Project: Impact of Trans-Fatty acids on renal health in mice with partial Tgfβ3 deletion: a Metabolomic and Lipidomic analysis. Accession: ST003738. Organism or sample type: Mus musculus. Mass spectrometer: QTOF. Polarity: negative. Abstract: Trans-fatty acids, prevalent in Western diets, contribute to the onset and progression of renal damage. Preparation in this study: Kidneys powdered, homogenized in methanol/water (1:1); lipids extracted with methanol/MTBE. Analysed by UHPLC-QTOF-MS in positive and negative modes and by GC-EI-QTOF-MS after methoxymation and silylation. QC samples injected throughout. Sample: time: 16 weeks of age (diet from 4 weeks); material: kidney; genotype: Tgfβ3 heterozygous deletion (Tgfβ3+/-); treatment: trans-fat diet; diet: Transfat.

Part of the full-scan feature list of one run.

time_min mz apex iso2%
23.95 309.859 1.1e3 -
23.95 191.000 9.5e2 -
23.97 207.921 1.1e3 -
23.97 336.871 1.0e3 -
23.97 291.887 9.3e2 -
23.99 144.923 9.1e2 -
24.00 306.913 1.3e3 -
24.00 151.895 1.0e3 -
24.02 644.849 1.0e3 -
24.04 180.900 2.5e3 -
24.09 188.946 1.7e3 -
24.09 341.109 1.5e3 -
24.10 143.937 1.4e3 -
24.10 200.986 1.1e3 -
24.14 289.936 1.5e3 -
24.15 182.898 1.3e3 -
24.15 274.864 1.1e3 -
24.17 248.937 9.3e2 -
24.19 660.820 1.0e3 -
24.19 353.858 8.6e2 -
24.22 180.914 1.5e3 -
24.22 123.878 1.1e3 -
24.22 294.885 8.7e2 -
24.24 806.983 1.0e3 -
24.24 109.029 9.5e2 -
24.25 148.953 1.5e3 -
24.25 656.883 1.0e3 -
24.27 397.227 9.4e2 -
24.29 268.982 8.9e2 -
24.29 250.941 8.7e2 -
24.32 460.859 9.8e2 -
24.34 464.876 9.9e2 -
24.34 336.876 9.4e2 -
24.34 507.874 9.0e2 -
24.35 170.912 9.8e2 -
24.39 375.844 1.5e3 -
24.40 134.988 1.0e3 -
24.40 278.909 8.8e2 -
24.40 468.832 8.7e2 -
24.40 305.916 8.6e2 -
